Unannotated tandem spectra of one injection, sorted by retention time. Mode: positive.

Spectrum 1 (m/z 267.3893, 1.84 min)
|m/z|abundance|
|:-:|:-:|
|107.961|420|
|124.968|375|
|131.007|491|
|132.997|438|
|149.059|286|
|173.013|420|
|175.150|375|
|185.075|366|
|194.122|420|
|202.084|322|
|209.033|277|
|210.119|357|
|211.211|312|
|220.986|625|
|225.039|420|
|228.982|384|
|247.051|286|
|258.785|375|
|260.918|411|
|265.077|277|
|265.145|1000|

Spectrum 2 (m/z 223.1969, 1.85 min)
|m/z|abundance|
|:-:|:-:|
|97.966|687|
|109.980|627|
|131.003|921|
|141.947|412|
|142.961|1000|
|156.112|765|
|161.028|647|
|166.057|1000|
|169.808|706|
|173.047|882|
|175.039|784|
|181.048|882|
|184.821|863|
|189.131|980|
|204.114|824|
|206.112|687|
|208.924|530|
|217.069|765|
|221.072|588|
|221.122|902|

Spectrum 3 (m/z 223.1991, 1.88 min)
|m/z|abundance|
|:-:|:-:|
|91.053|641|
|99.109|207|
|103.054|1000|
|110.060|754|
|133.010|905|
|136.859|830|
|138.053|660|
|139.034|698|
|139.081|925|
|149.007|962|
|151.138|773|
|159.985|830|
|162.162|981|
|173.870|509|
|178.997|981|
|184.940|604|
|189.188|943|
|190.057|1000|
|205.124|623|
|207.167|660|
|214.072|641|
|221.152|698|

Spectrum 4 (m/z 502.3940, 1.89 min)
|m/z|abundance|
|:-:|:-:|
|111.959|882|
|185.078|824|
|225.015|745|
|226.094|98|
|239.996|490|
|240.925|784|
|255.269|667|
|272.259|1000|
|278.908|412|
|279.038|882|
|303.123|804|
|303.147|431|
|326.081|941|
|329.171|647|
|346.117|1000|
|362.033|647|
|403.091|725|
|406.309|470|
|411.234|824|
|431.310|490|
|441.097|941|
|445.979|764|

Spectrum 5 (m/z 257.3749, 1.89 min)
|m/z|abundance|
|:-:|:-:|
|100.110|293|
|109.060|707|
|135.121|1000|
|145.067|517|
|146.040|914|
|149.024|604|
|153.128|724|
|183.091|190|
|185.002|965|
|197.130|672|
|198.112|689|
|199.105|811|
|203.021|604|
|210.956|552|
|216.202|586|
|219.209|604|
|227.017|672|
|241.073|741|
|255.119|604|
|255.148|811|
|255.774|224|

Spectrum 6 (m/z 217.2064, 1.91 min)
|m/z|abundance|
|:-:|:-:|
|87.045|614|
|144.078|1000|
|157.089|428|
|160.988|571|
|180.994|628|
|183.109|586|
|184.105|700|
|197.130|200|
|201.112|600|
|202.126|357|
|208.134|743|
|215.071|728|

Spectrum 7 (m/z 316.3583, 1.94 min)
|m/z|abundance|
|:-:|:-:|
|95.084|755|
|130.996|340|
|148.093|736|
|181.055|1000|
|214.118|793|
|225.075|755|
|225.161|547|
|235.974|264|
|238.807|340|
|240.048|830|
|253.894|623|

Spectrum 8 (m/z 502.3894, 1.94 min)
|m/z|abundance|
|:-:|:-:|
|216.097|623|
|225.003|660|
|294.957|660|
|301.151|208|
|372.278|623|
|374.108|717|
|418.993|736|
|419.992|773|
|441.682|377|
|455.552|1000|
|470.072|377|
|471.108|604|
|497.401|868|
|500.743|566|

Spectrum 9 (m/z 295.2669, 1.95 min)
|m/z|abundance|
|:-:|:-:|
|76.014|207|
|107.047|203|
|112.919|198|
|120.079|502|
|121.082|207|
|125.975|203|
|130.049|383|
|149.058|221|
|160.132|1000|
|166.085|378|
|177.008|240|
|186.092|221|
|192.956|249|
|235.092|258|
|239.020|207|
|241.141|217|
|249.087|203|
|257.248|419|
|275.258|207|
|278.103|525|
|293.088|212|
|293.242|1000|

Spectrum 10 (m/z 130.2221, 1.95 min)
|m/z|abundance|
|:-:|:-:|
|110.975|674|
|112.989|775|
|113.964|286|
|114.101|796|
|115.088|1000|

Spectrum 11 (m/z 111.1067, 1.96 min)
|m/z|abundance|
|:-:|:-:|
|83.648|151|
|85.422|230|
|89.506|1000|
|91.506|250|
|91.521|92|
|93.050|243|
|98.508|618|
|99.010|323|
|109.074|257|

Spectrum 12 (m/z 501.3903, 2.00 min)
|m/z|abundance|
|:-:|:-:|
|137.054|655|
|202.083|724|
|223.091|776|
|241.818|965|
|251.007|965|
|267.147|742|
|270.953|483|
|285.984|586|
|305.125|707|
|309.142|827|
|355.070|1000|
|356.121|586|
|357.042|517|
|359.094|569|
|359.173|259|
|361.931|465|
|374.135|465|
|416.159|500|
|445.142|500|
|469.981|535|
|474.448|103|

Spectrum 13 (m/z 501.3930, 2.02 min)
|m/z|abundance|
|:-:|:-:|
|110.047|760|
|110.070|880|
|133.049|960|
|137.056|300|
|171.063|480|
|226.046|980|
|245.041|700|
|254.947|620|
|256.995|1000|
|283.111|840|
|283.151|780|
|334.933|720|
|341.112|520|
|357.866|780|
|403.019|780|
|403.059|560|
|414.857|660|
|440.241|220|
|453.702|920|
|457.699|220|
|498.213|880|

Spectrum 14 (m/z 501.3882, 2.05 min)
|m/z|abundance|
|:-:|:-:|
|110.068|528|
|122.069|396|
|180.066|660|
|200.959|811|
|209.042|1000|
|263.017|755|
|299.141|377|
|301.089|736|
|309.114|641|
|310.126|736|
|359.856|283|
|361.201|151|
|370.131|623|
|371.415|717|
|383.087|717|
|386.084|773|
|413.209|547|
|445.106|434|
|495.043|698|

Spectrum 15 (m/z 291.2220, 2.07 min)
|m/z|abundance|
|:-:|:-:|
|84.954|131|
|93.031|140|
|120.066|140|
|123.044|476|
|124.047|174|
|127.009|146|
|127.034|149|
|139.039|1000|
|147.043|372|
|147.114|152|
|151.038|146|
|160.136|152|
|161.059|250|
|161.132|146|
|163.042|168|
|165.054|326|
|171.003|137|
|181.053|140|
|188.898|134|
|205.093|174|
|207.063|140|
|258.864|165|

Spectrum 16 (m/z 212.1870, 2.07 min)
|m/z|abundance|
|:-:|:-:|
|80.951|661|
|97.030|643|
|107.047|571|
|113.065|661|
|133.063|679|
|143.993|679|
|155.068|1000|
|155.995|214|
|163.046|804|
|168.104|821|
|171.980|554|
|175.983|786|
|177.162|768|
|191.971|857|
|195.124|857|

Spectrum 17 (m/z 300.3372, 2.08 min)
|m/z|abundance|
|:-:|:-:|
|122.036|343|
|137.059|1000|
|149.054|167|
|152.057|143|
|167.068|151|
|181.085|196|
|188.073|200|
|197.060|131|
|198.070|208|
|235.208|200|
|239.121|131|
|245.056|167|
|247.060|167|
|249.078|127|
|251.761|204|
|257.240|176|
|258.093|147|
|263.143|184|
|282.187|143|
|283.174|151|
|298.136|176|
|298.677|220|

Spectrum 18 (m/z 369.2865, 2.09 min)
|m/z|abundance|
|:-:|:-:|
|137.059|850|
|167.070|767|
|168.081|517|
|169.086|800|
|171.097|700|
|181.050|667|
|189.013|667|
|223.091|633|
|229.189|733|
|279.101|867|
|286.176|1000|
|298.038|733|
|311.041|650|
|311.259|517|
|321.138|867|
|329.399|950|
|334.238|617|
|350.176|767|
|359.086|583|
|367.075|667|
|367.168|767|
|367.247|550|

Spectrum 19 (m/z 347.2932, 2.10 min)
|m/z|abundance|
|:-:|:-:|
|105.914|125|
|119.047|161|
|121.101|183|
|125.056|172|
|139.037|186|
|153.053|323|
|154.064|373|
|155.067|136|
|158.947|161|
|185.079|1000|
|185.108|122|
|186.078|172|
|195.024|143|
|209.151|140|
|220.096|176|
|233.128|161|
|259.063|179|
|303.175|147|
|327.074|125|
|329.161|172|
|329.204|172|
|345.153|247|

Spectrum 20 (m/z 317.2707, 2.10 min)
|m/z|abundance|
|:-:|:-:|
|95.084|672|
|148.098|781|
|149.058|1000|
|155.033|641|
|161.059|578|
|163.040|688|
|170.052|938|
|178.984|594|
|181.064|906|
|182.058|828|
|183.096|703|
|195.054|641|
|209.082|609|
|217.151|656|
|226.999|625|
|233.049|594|
|234.099|578|
|251.086|594|
|257.135|859|
|263.095|703|
|281.096|641|
|299.117|688|

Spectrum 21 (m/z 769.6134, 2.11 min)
|m/z|abundance|
|:-:|:-:|
|110.078|653|
|139.034|704|
|209.079|469|
|220.096|326|
|270.030|377|
|275.093|326|
|291.086|1000|
|292.090|500|
|295.046|408|
|322.902|265|
|333.089|337|
|359.150|469|
|372.420|571|
|423.138|428|
|515.026|408|
|577.674|459|
|580.193|296|
|592.034|551|
|629.063|316|
|683.099|275|
|719.071|531|
|720.683|449|

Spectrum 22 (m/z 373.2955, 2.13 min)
|m/z|abundance|
|:-:|:-:|
|110.072|645|
|120.964|597|
|137.059|709|
|148.060|790|
|171.128|677|
|189.071|1000|
|213.092|580|
|215.043|790|
|255.107|758|
|271.098|564|
|277.846|516|
|283.956|500|
|299.224|693|
|301.214|677|
|303.144|597|
|317.157|677|
|335.998|500|
|346.155|677|
|355.229|693|
|356.212|645|
|357.061|613|
|371.215|919|

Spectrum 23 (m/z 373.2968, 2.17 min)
|m/z|abundance|
|:-:|:-:|
|100.990|784|
|127.171|922|
|137.057|431|
|159.008|843|
|173.076|608|
|208.944|608|
|219.062|981|
|223.089|941|
|225.150|824|
|227.179|530|
|248.266|706|
|275.123|961|
|285.282|1000|
|291.085|784|
|293.249|686|
|302.026|902|
|313.190|902|
|315.010|746|
|357.210|922|
|358.213|706|
|370.366|608|

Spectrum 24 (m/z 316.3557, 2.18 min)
|m/z|abundance|
|:-:|:-:|
|103.040|592|
|127.034|698|
|130.048|605|
|181.088|566|
|182.051|1000|
|182.088|514|
|194.058|908|
|195.069|632|
|197.081|684|
|208.071|566|
|209.079|684|
|210.073|527|
|224.077|790|
|225.105|605|
|227.094|658|
|239.079|684|
|249.067|487|
|251.093|605|
|263.086|540|
|264.035|540|
|281.099|500|
|297.064|566|

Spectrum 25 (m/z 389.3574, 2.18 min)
|m/z|abundance|
|:-:|:-:|
|103.052|516|
|137.057|742|
|149.025|694|
|153.048|694|
|181.016|661|
|185.087|1000|
|195.108|710|
|226.047|194|
|227.098|742|
|234.998|629|
|246.111|855|
|255.012|565|
|277.127|952|
|285.050|710|
|285.128|581|
|297.047|565|
|313.159|177|
|344.089|613|
|345.053|677|
|349.990|323|
|387.155|661|
|387.208|581|

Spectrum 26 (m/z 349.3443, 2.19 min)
|m/z|abundance|
|:-:|:-:|
|83.941|169|
|110.047|116|
|119.968|114|
|123.047|123|
|125.059|281|
|143.126|121|
|144.094|128|
|153.053|425|
|154.056|258|
|154.939|116|
|177.149|126|
|182.096|119|
|185.078|1000|
|186.082|279|
|186.109|135|
|243.067|121|
|259.067|317|
|267.116|114|
|268.069|123|
|305.093|160|
|306.068|114|
|324.209|116|

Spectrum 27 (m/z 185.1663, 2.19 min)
|m/z|abundance|
|:-:|:-:|
|105.068|271|
|110.033|271|
|125.057|226|
|126.070|208|
|127.075|151|
|128.957|283|
|136.010|296|
|141.955|1000|
|145.017|308|
|148.028|314|
|153.052|453|
|160.058|251|
|161.062|302|
|165.056|251|
|167.970|214|
|170.062|271|
|183.053|220|
|183.095|459|

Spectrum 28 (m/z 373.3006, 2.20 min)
|m/z|abundance|
|:-:|:-:|
|110.081|365|
|123.038|827|
|185.078|692|
|195.094|289|
|209.946|808|
|213.171|788|
|227.089|865|
|227.171|731|
|236.094|808|
|242.890|596|
|243.114|846|
|267.262|788|
|268.001|1000|
|274.859|712|
|305.943|654|
|311.151|635|
|335.167|692|
|341.175|904|
|357.203|635|
|371.120|692|
|371.151|289|
|371.205|692|

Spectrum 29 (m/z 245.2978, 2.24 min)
|m/z|abundance|
|:-:|:-:|
|125.097|936|
|153.084|979|
|159.078|596|
|160.133|1000|
|163.106|404|
|164.004|574|
|169.063|766|
|181.064|808|
|184.105|957|
|200.083|447|
|200.126|510|
|202.087|830|
|209.160|851|
|216.135|979|
|221.113|659|
|229.150|617|
|231.082|936|

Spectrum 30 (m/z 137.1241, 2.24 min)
|m/z|abundance|
|:-:|:-:|
|115.050|585|
|120.042|547|
|120.852|302|
|120.974|1000|
|121.060|321|
|122.034|754|
|135.079|660|

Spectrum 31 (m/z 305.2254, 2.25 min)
|m/z|abundance|
|:-:|:-:|
|77.093|119|
|87.899|142|
|107.113|122|
|125.057|125|
|127.039|125|
|131.067|109|
|137.059|1000|
|138.062|393|
|138.081|208|
|153.072|132|
|159.022|162|
|179.069|188|
|182.067|119|
|194.066|191|
|201.041|102|
|220.112|99|
|222.121|129|
|240.076|142|
|246.995|149|
|259.072|201|
|268.064|125|
|303.099|145|

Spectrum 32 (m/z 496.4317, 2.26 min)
|m/z|abundance|
|:-:|:-:|
|91.063|150|
|93.989|156|
|125.060|176|
|130.930|185|
|153.050|345|
|154.066|153|
|181.083|147|
|185.080|1000|
|202.059|153|
|206.052|144|
|209.080|240|
|210.082|163|
|227.091|217|
|235.096|169|
|281.097|268|
|283.158|147|
|317.143|172|
|347.136|307|
|398.964|144|
|491.994|182|
|493.549|195|
|493.946|160|

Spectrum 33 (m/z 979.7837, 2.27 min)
|m/z|abundance|
|:-:|:-:|
|110.031|206|
|221.013|168|
|242.264|126|
|369.107|143|
|439.111|139|
|472.138|156|
|501.157|1000|
|501.213|219|
|501.248|134|
|502.168|479|
|502.214|134|
|503.164|134|
|504.988|198|
|622.136|139|
|683.079|130|
|683.142|130|
|699.207|118|
|770.326|219|
|805.162|130|
|913.861|134|
|921.976|202|
|923.257|139|

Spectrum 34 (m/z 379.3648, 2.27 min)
|m/z|abundance|
|:-:|:-:|
|132.014|932|
|145.101|729|
|155.033|661|
|165.005|509|
|207.042|237|
|210.088|543|
|215.145|763|
|251.087|424|
|256.052|712|
|271.072|695|
|285.137|644|
|291.109|1000|
|318.214|678|
|344.175|746|
|353.113|525|
|355.180|441|
|361.153|746|
|363.163|559|
|366.668|169|
|373.840|271|
|377.156|525|

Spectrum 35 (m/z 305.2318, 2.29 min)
|m/z|abundance|
|:-:|:-:|
|115.050|277|
|129.140|321|
|137.061|1000|
|138.062|289|
|182.051|258|
|189.065|258|
|197.055|302|
|198.962|283|
|214.049|384|
|216.970|283|
|245.001|377|
|259.064|635|
|265.120|453|
|267.049|667|
|269.100|302|
|269.838|321|
|270.090|271|
|273.110|296|
|287.953|283|
|289.157|314|
|303.085|264|
|303.214|314|

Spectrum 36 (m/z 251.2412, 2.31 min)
|m/z|abundance|
|:-:|:-:|
|112.979|723|
|118.852|741|
|123.041|593|
|129.065|482|
|140.003|833|
|140.946|667|
|150.137|556|
|151.080|389|
|153.065|926|
|158.111|945|
|162.035|852|
|171.105|556|
|176.010|519|
|183.129|1000|
|189.120|760|
|205.119|537|
|217.108|630|
|218.071|723|
|218.115|889|
|222.165|1000|
|223.008|815|
|231.083|630|

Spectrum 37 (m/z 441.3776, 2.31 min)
|m/z|abundance|
|:-:|:-:|
|150.064|702|
|151.114|614|
|163.101|754|
|167.069|526|
|199.038|561|
|203.132|859|
|215.057|702|
|216.068|894|
|221.093|667|
|225.067|561|
|243.027|684|
|245.032|719|
|251.128|754|
|260.102|894|
|283.148|561|
|301.052|667|
|363.145|789|
|374.105|789|
|389.132|561|
|395.157|579|
|398.110|1000|
|439.182|684|

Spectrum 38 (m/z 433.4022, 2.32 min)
|m/z|abundance|
|:-:|:-:|
|153.050|475|
|173.071|394|
|209.071|1000|
|215.087|465|
|239.128|485|
|242.172|414|
|245.188|364|
|262.118|444|
|271.183|323|
|280.026|404|
|292.074|434|
|298.925|333|
|305.087|444|
|312.349|455|
|341.102|374|
|342.960|343|
|343.189|495|
|373.134|899|
|391.007|536|
|396.135|515|
|397.142|485|
|431.171|333|

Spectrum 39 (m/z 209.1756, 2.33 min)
|m/z|abundance|
|:-:|:-:|
|99.040|673|
|134.834|714|
|135.121|836|
|147.090|796|
|163.040|898|
|191.107|939|
|193.162|980|
|194.064|1000|
|207.234|673|

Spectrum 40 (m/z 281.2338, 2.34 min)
|m/z|abundance|
|:-:|:-:|
|108.020|800|
|125.017|927|
|144.893|564|
|149.130|691|
|159.915|618|
|165.064|1000|
|167.025|836|
|184.073|691|
|185.080|818|
|191.079|655|
|196.048|873|
|198.026|927|
|201.858|727|
|219.095|673|
|222.032|1000|
|234.087|891|
|234.145|764|
|235.096|600|
|243.136|782|
|255.072|527|
|259.156|582|
|265.253|673|

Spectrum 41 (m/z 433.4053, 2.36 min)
|m/z|abundance|
|:-:|:-:|
|85.082|621|
|149.088|500|
|170.045|530|
|195.099|924|
|249.101|606|
|251.134|833|
|252.132|606|
|257.151|879|
|283.088|712|
|287.080|576|
|289.167|515|
|302.127|651|
|330.018|742|
|355.908|833|
|363.801|500|
|378.282|591|
|389.219|545|
|391.232|606|
|415.061|682|
|417.192|576|
|425.123|545|
|425.205|1000|

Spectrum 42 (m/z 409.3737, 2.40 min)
|m/z|abundance|
|:-:|:-:|
|107.045|682|
|115.082|560|
|119.091|940|
|168.009|819|
|189.054|773|
|204.120|727|
|208.102|909|
|229.042|591|
|230.049|636|
|247.095|606|
|259.063|621|
|276.144|667|
|280.109|697|
|305.153|803|
|329.063|652|
|351.059|621|
|355.183|682|
|371.001|591|
|375.245|560|
|393.027|682|
|407.132|667|
|407.181|1000|

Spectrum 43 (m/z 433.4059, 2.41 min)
|m/z|abundance|
|:-:|:-:|
|83.081|596|
|137.059|353|
|139.047|485|
|167.120|535|
|177.019|404|
|187.024|495|
|195.099|525|
|203.137|384|
|220.135|414|
|231.161|414|
|275.080|535|
|284.116|1000|
|302.136|454|
|317.089|394|
|320.151|414|
|371.218|384|
|383.254|374|
|386.158|394|
|403.135|364|
|414.242|343|
|415.232|364|
|431.158|404|

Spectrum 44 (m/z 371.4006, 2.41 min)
|m/z|abundance|
|:-:|:-:|
|97.924|354|
|98.975|248|
|123.115|274|
|133.086|1000|
|149.010|416|
|149.054|354|
|149.886|186|
|152.096|327|
|177.107|522|
|178.040|265|
|213.074|336|
|221.128|398|
|223.091|372|
|242.819|363|
|279.114|425|
|281.076|292|
|282.061|487|
|312.113|495|
|327.200|345|
|345.041|389|
|348.967|203|
|354.194|301|

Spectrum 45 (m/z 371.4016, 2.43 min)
|m/z|abundance|
|:-:|:-:|
|133.084|706|
|140.109|676|
|143.097|823|
|177.109|1000|
|178.112|588|
|199.889|559|
|221.134|544|
|222.073|794|
|240.110|588|
|240.141|853|
|253.197|691|
|268.020|544|
|278.015|647|
|280.236|632|
|309.132|529|
|317.132|647|
|320.208|735|
|333.093|603|
|339.047|882|
|353.184|661|
|354.160|676|
|355.176|617|

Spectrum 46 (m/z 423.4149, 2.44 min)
|m/z|abundance|
|:-:|:-:|
|111.049|810|
|116.100|603|
|176.091|465|
|188.997|690|
|213.019|810|
|230.916|690|
|250.107|638|
|251.124|707|
|263.082|535|
|271.924|845|
|272.147|1000|
|281.163|500|
|292.118|776|
|302.164|655|
|310.105|518|
|320.151|724|
|331.179|862|
|353.103|483|
|364.841|552|
|411.706|897|
|414.242|724|
|421.184|638|

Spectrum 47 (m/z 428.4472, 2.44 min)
|m/z|abundance|
|:-:|:-:|
|111.043|569|
|133.084|431|
|178.083|349|
|189.120|413|
|214.946|358|
|241.064|496|
|245.178|394|
|247.098|367|
|249.113|404|
|251.153|468|
|252.128|394|
|265.145|367|
|268.118|339|
|269.155|431|
|281.136|394|
|300.172|330|
|313.190|459|
|316.130|422|
|317.100|449|
|369.152|339|
|411.220|1000|
|412.215|394|

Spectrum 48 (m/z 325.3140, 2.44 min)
|m/z|abundance|
|:-:|:-:|
|118.083|466|
|151.145|562|
|182.107|575|
|210.036|438|
|233.068|657|
|236.021|671|
|237.003|575|
|237.987|671|
|239.999|479|
|241.052|603|
|245.100|548|
|265.054|781|
|265.080|712|
|275.149|575|
|284.811|438|
|296.203|617|
|298.179|603|
|303.282|411|
|308.080|507|
|309.139|575|
|309.174|521|
|323.142|1000|

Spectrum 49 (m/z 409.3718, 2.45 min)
|m/z|abundance|
|:-:|:-:|
|120.079|800|
|124.011|673|
|145.101|709|
|162.088|909|
|195.121|927|
|197.128|764|
|250.075|618|
|250.113|872|
|251.095|764|
|268.082|945|
|276.154|636|
|288.997|636|
|303.182|764|
|307.082|909|
|317.122|727|
|318.988|746|
|320.080|746|
|335.003|782|
|349.153|1000|
|401.061|727|
|407.178|636|
|407.214|764|

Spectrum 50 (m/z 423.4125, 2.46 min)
|m/z|abundance|
|:-:|:-:|
|152.069|722|
|177.104|759|
|182.088|796|
|226.759|833|
|256.055|574|
|287.096|611|
|295.153|778|
|315.140|815|
|317.150|796|
|333.054|722|
|335.229|667|
|339.197|852|
|351.249|611|
|356.171|889|
|364.006|667|
|366.112|1000|
|367.896|907|
|385.154|500|
|389.120|611|
|390.145|500|
|406.182|593|
|421.139|741|

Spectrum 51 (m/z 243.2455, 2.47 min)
|m/z|abundance|
|:-:|:-:|
|99.040|219|
|109.070|269|
|113.057|189|
|125.094|328|
|132.103|199|
|133.102|323|
|143.083|209|
|143.112|234|
|147.119|244|
|167.100|179|
|180.114|303|
|181.010|169|
|181.121|353|
|183.137|199|
|197.130|398|
|198.130|264|
|206.195|214|
|209.074|204|
|211.133|229|
|226.130|244|
|227.128|224|
|241.139|1000|

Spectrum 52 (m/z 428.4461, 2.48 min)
|m/z|abundance|
|:-:|:-:|
|111.045|159|
|112.094|110|
|117.093|122|
|133.102|101|
|150.054|103|
|179.080|103|
|195.121|105|
|205.093|124|
|229.971|112|
|241.141|117|
|262.134|91|
|264.029|101|
|278.032|98|
|288.156|136|
|289.035|110|
|301.076|98|
|407.862|152|
|410.130|129|
|411.222|1000|
|412.224|234|
|426.173|94|
|426.321|124|

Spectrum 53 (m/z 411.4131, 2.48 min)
|m/z|abundance|
|:-:|:-:|
|99.052|322|
|106.051|377|
|125.042|274|
|128.041|274|
|129.099|308|
|144.996|349|
|151.119|397|
|191.071|315|
|227.080|301|
|229.063|342|
|237.110|342|
|255.136|342|
|278.162|424|
|281.129|336|
|305.160|342|
|322.120|356|
|352.141|383|
|354.217|288|
|374.860|363|
|387.701|308|
|395.270|294|
|409.184|1000|

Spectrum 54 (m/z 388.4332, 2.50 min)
|m/z|abundance|
|:-:|:-:|
|95.086|81|
|107.085|84|
|123.078|83|
|133.085|163|
|134.043|110|
|147.116|86|
|149.093|169|
|151.146|78|
|165.128|77|
|175.092|75|
|178.107|71|
|183.226|100|
|203.019|72|
|207.136|456|
|209.155|92|
|239.110|71|
|257.152|87|
|340.070|77|
|353.828|101|
|369.184|74|
|371.227|1000|
|372.234|94|

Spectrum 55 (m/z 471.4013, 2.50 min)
|m/z|abundance|
|:-:|:-:|
|123.036|298|
|155.070|242|
|181.104|398|
|226.107|261|
|229.109|280|
|241.142|267|
|252.078|248|
|261.130|304|
|268.996|267|
|269.126|447|
|281.136|336|
|283.179|273|
|350.177|255|
|377.052|298|
|409.212|342|
|423.127|367|
|455.246|1000|
|456.268|255|
|458.255|323|
|468.238|255|
|469.162|659|
|469.239|385|

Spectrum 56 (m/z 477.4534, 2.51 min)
|m/z|abundance|
|:-:|:-:|
|114.053|800|
|139.082|873|
|151.041|727|
|165.023|800|
|170.061|763|
|174.004|964|
|181.088|1000|
|207.128|709|
|209.071|673|
|234.956|1000|
|266.879|673|
|289.154|709|
|290.125|873|
|314.071|818|
|342.957|727|
|407.752|855|
|417.164|709|
|419.145|800|
|421.062|927|
|457.254|763|
|470.315|782|
|475.144|691|

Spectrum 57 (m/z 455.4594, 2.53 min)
|m/z|abundance|
|:-:|:-:|
|129.104|607|
|133.082|509|
|158.993|402|
|184.073|529|
|194.067|480|
|215.061|451|
|225.100|509|
|287.137|431|
|306.180|470|
|335.138|402|
|338.919|480|
|349.186|1000|
|367.027|441|
|371.213|598|
|393.167|421|
|399.119|421|
|408.174|412|
|409.164|402|
|439.168|519|
|442.994|549|
|453.183|451|
|453.228|402|

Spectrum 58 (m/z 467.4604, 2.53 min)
|m/z|abundance|
|:-:|:-:|
|105.072|718|
|114.971|551|
|137.057|692|
|155.070|615|
|209.083|743|
|214.116|654|
|223.104|551|
|229.009|603|
|241.129|603|
|243.086|551|
|265.149|628|
|268.076|564|
|279.114|641|
|287.147|1000|
|298.090|589|
|358.959|705|
|359.054|731|
|371.171|731|
|385.038|615|
|397.015|564|
|447.764|718|
|450.176|538|

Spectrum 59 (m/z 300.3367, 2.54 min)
|m/z|abundance|
|:-:|:-:|
|100.073|629|
|130.064|967|
|131.081|613|
|132.962|823|
|151.974|710|
|170.058|694|
|206.816|855|
|215.081|710|
|220.987|645|
|239.245|694|
|241.132|694|
|250.038|742|
|257.263|871|
|258.251|871|
|258.964|645|
|263.160|823|
|268.063|871|
|281.083|613|
|281.237|645|
|283.085|1000|
|285.124|790|
|289.089|936|

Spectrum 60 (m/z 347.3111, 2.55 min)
|m/z|abundance|
|:-:|:-:|
|76.019|417|
|123.038|500|
|151.041|533|
|166.075|442|
|175.074|850|
|179.080|425|
|181.088|383|
|193.056|400|
|193.078|425|
|195.078|483|
|211.076|1000|
|211.139|408|
|221.063|450|
|241.070|408|
|253.096|400|
|272.049|400|
|288.099|425|
|288.196|400|
|301.104|433|
|311.127|675|
|317.100|500|
|345.182|467|

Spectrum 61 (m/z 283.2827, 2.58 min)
|m/z|abundance|
|:-:|:-:|
|86.894|172|
|98.973|176|
|115.084|240|
|135.047|199|
|141.072|165|
|144.063|187|
|193.009|165|
|200.120|169|
|209.082|176|
|217.082|206|
|223.095|191|
|242.076|180|
|243.224|251|
|249.183|172|
|251.088|165|
|260.086|172|
|263.166|176|
|265.137|296|
|266.102|229|
|266.151|169|
|281.093|172|
|281.137|1000|

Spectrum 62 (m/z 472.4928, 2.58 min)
|m/z|abundance|
|:-:|:-:|
|99.044|240|
|117.100|151|
|137.064|145|
|177.117|169|
|181.051|140|
|209.131|154|
|245.082|140|
|247.104|205|
|299.256|172|
|305.164|169|
|376.175|142|
|385.084|140|
|388.658|157|
|415.254|193|
|437.237|136|
|454.849|136|
|455.069|151|
|455.247|1000|
|456.250|359|
|457.250|140|
|470.156|142|
|470.742|154|

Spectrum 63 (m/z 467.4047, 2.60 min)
|m/z|abundance|
|:-:|:-:|
|96.954|632|
|107.050|702|
|165.962|737|
|176.020|737|
|178.982|947|
|210.108|859|
|219.065|807|
|226.930|684|
|266.151|1000|
|279.125|737|
|281.103|859|
|303.078|737|
|305.098|754|
|309.094|702|
|339.120|825|
|389.992|684|
|391.050|842|
|405.068|720|
|455.245|720|
|457.245|684|
|460.126|807|
|464.233|737|

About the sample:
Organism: Homo sapiens
Mass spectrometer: maXis
Study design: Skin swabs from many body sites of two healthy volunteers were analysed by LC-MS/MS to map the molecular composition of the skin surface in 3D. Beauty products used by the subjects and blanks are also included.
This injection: material: skin swab; extract: ethanol-water (1:1); clinical group: healthy; method: electrospray ionization (positive), C18 reverse phase, maXis Impact
Study: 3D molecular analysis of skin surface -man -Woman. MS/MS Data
